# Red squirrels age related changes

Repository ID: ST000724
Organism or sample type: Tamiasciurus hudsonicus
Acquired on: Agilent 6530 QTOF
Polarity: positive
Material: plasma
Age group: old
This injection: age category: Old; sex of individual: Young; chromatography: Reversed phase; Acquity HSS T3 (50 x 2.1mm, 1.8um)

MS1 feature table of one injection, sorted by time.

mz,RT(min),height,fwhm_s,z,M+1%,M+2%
724.529,24.72,8.2e3,5,1,42,-
828.562,24.72,3.8e3,10,2,85,-
816.580,24.74,1.1e4,5,1,52,-
822.593,24.74,8.3e3,5,1,52,-
417.771,24.74,5.5e3,4,2,52,-
726.542,24.74,3.6e3,4,1,45,18
436.778,24.74,3.4e3,7,2,62,-
815.580,24.74,3.4e3,5,-,-,-
742.572,24.74,1.5e4,3,1,51,17
824.578,24.74,2.7e3,4,-,-,-
643.294,24.75,4.1e3,4,1,47,-
386.762,24.75,3.6e3,4,2,51,-
605.281,24.75,3.1e3,9,1,42,-
750.546,24.75,3.1e3,4,-,-,-
823.066,24.75,2.6e3,5,-,-,-
84.960,24.76,1.3e4,5,-,-,-
186.981,24.76,7.0e3,5,-,-,-
99.969,24.76,6.7e3,5,-,-,-
817.064,24.76,5.7e3,5,-,-,-
530.361,24.76,4.4e3,4,1,35,-
433.766,24.76,4.1e3,5,2,49,-
127.957,24.76,3.9e3,5,-,-,-
814.584,24.76,3.9e3,3,-,-,-
830.069,24.76,3.4e3,3,-,-,-
764.555,24.76,3.2e3,4,1,51,-
101.965,24.76,2.5e3,5,-,-,-
405.770,24.77,1.2e4,3,2,48,-
337.167,24.77,5.3e3,4,1,23,37
492.345,24.77,4.6e3,4,1,27,-
820.062,24.77,4.5e3,8,1,52,-
826.056,24.77,3.3e3,11,2,94,-
798.052,24.78,5.4e3,4,-,-,-
800.564,24.78,3.3e3,3,1,69,-
422.256,24.79,2.8e3,5,2,59,-
803.556,24.83,1.5e4,6,2,104,-
813.044,24.83,6.8e3,6,1,61,-
335.153,24.83,3.2e3,7,1,22,-
805.062,24.84,4.3e3,11,-,-,-
420.756,24.84,1.1e4,7,2,54,-
506.361,24.84,5.5e3,7,-,-,-
412.773,24.84,5.4e3,7,-,-,-
619.295,24.84,4.9e3,7,1,43,15
419.758,24.84,3.1e3,8,2,63,-
764.526,24.85,4.8e3,3,-,-,-
796.067,24.85,3.0e3,7,1,48,-
433.267,24.85,2.7e3,11,-,-,-
812.038,24.85,2.7e3,4,-,-,-
790.566,24.86,6.6e3,9,-,-,-
759.604,24.86,6.4e3,5,-,-,-
856.584,24.86,2.7e3,5,-,-,-
817.564,24.86,2.6e3,3,-,-,-
791.559,24.87,1.3e4,6,2,84,-
818.601,24.87,6.0e3,5,1,75,-
750.543,24.87,4.6e3,5,1,58,-
784.060,24.87,2.5e3,4,-,-,-
800.555,24.88,5.3e3,2,2,93,-
795.063,24.88,4.3e3,7,-,-,-
793.059,24.88,3.2e3,7,-,-,-
766.573,24.89,1.2e4,7,1,51,-
802.044,24.89,3.0e3,4,1,61,-
860.611,24.89,2.9e3,12,-,-,-
339.183,24.91,9.5e3,6,1,27,38
788.550,24.91,8.1e3,5,2,76,-
421.266,24.91,6.3e3,6,1,33,-
407.758,24.91,5.3e3,6,2,50,-
771.568,24.91,5.2e3,6,2,85,-
764.587,24.91,4.1e3,2,-,-,-
391.777,24.91,3.7e3,6,1,31,-
718.541,24.92,3.9e3,5,1,45,-
901.517,24.92,2.7e3,6,-,-,-
758.579,24.93,9.8e3,9,1,50,-
591.263,24.93,7.3e3,6,1,41,-
702.543,24.93,4.4e3,4,1,53,-
862.520,24.93,3.6e3,5,-,-,-
808.068,24.93,3.5e3,7,-,-,-
802.057,24.93,3.0e3,4,-,-,-
802.570,24.94,5.4e3,3,1,68,-
778.566,24.94,3.8e3,10,-,-,-
126.986,24.94,3.5e3,10,-,-,-
756.580,24.94,7.5e3,9,-,-,-
844.557,24.94,4.5e3,7,-,-,-
726.544,24.94,3.4e3,8,1,56,19
733.619,24.95,3.9e3,5,-,-,-
850.554,24.95,3.5e3,9,-,-,-
819.577,24.96,5.9e3,6,2,74,-
817.064,24.96,5.2e3,5,-,-,-
738.543,24.96,5.0e3,4,1,45,-
825.559,24.96,3.6e3,5,-,-,-
828.568,24.96,2.9e3,8,2,94,-
99.969,24.97,1.2e4,9,-,-,-
127.957,24.97,7.3e3,11,-,-,-
842.566,24.97,3.2e3,7,2,71,-
155.003,24.97,2.5e3,9,-,-,-
416.779,24.98,6.0e3,6,2,55,-
425.772,24.98,3.8e3,4,2,46,-
446.764,24.98,2.9e3,4,-,-,-
138.972,24.98,2.6e3,9,-,-,-
748.587,24.99,1.3e4,5,1,47,15
385.168,24.99,4.1e3,5,-,-,-
862.560,24.99,3.8e3,3,2,88,-
